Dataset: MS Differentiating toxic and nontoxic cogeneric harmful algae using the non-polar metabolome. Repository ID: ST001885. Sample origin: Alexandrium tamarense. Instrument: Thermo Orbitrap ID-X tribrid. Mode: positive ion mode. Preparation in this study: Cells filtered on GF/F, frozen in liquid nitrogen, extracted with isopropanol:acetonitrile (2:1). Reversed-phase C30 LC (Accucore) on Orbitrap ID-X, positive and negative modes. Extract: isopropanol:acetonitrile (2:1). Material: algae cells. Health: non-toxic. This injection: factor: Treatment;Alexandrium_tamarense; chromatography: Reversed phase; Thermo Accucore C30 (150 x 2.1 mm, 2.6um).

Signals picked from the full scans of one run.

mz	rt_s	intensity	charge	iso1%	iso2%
1048.833	433	1.2e6	-	-	-
1002.754	433	4.2e5	-	-	-
1012.797	433	3.8e5	-	-	-
1084.833	433	2.0e6	1	90	35
1243.361	433	6.4e5	1	106	107
917.721	433	3.9e5	1	80	-
926.723	434	1.1e6	1	72	-
1006.865	434	4.7e5	-	-	-
866.723	434	3.3e6	1	66	15
1501.967	434	1.9e6	1	83	52
912.765	434	1.8e6	1	62	-
721.578	434	1.4e6	1	41	-
744.654	434	8.6e5	1	60	-
774.661	434	8.1e5	-	-	-
992.849	434	6.0e5	-	-	-
961.796	434	5.6e5	-	-	-
772.685	434	5.3e5	1	51	-
1659.351	434	4.9e5	1	84	-
859.622	434	4.3e5	1	77	-
883.622	434	3.9e5	-	-	-
1683.351	435	7.7e5	1	151	78
909.637	435	5.0e5	-	-	-
884.625	435	4.4e5	-	-	-
1003.758	435	3.8e5	-	-	-
1733.366	436	1.4e6	1	123	76
1760.385	436	1.1e6	1	78	55
1739.325	436	1.1e6	1	55	-
1707.351	436	8.3e5	1	134	-
1714.318	436	6.2e5	1	75	-
1738.322	436	5.9e5	-	-	-
1688.305	436	4.6e5	1	161	-
962.654	436	4.3e5	-	-	-
916.739	436	3.3e6	1	71	-
913.620	436	6.9e5	-	-	-
1759.381	436	5.8e5	-	-	-
904.739	436	4.9e5	1	57	-
943.736	436	4.7e5	-	-	-
860.734	437	2.1e6	1	56	-
900.708	437	1.9e6	1	74	-
944.740	437	7.7e5	-	-	-
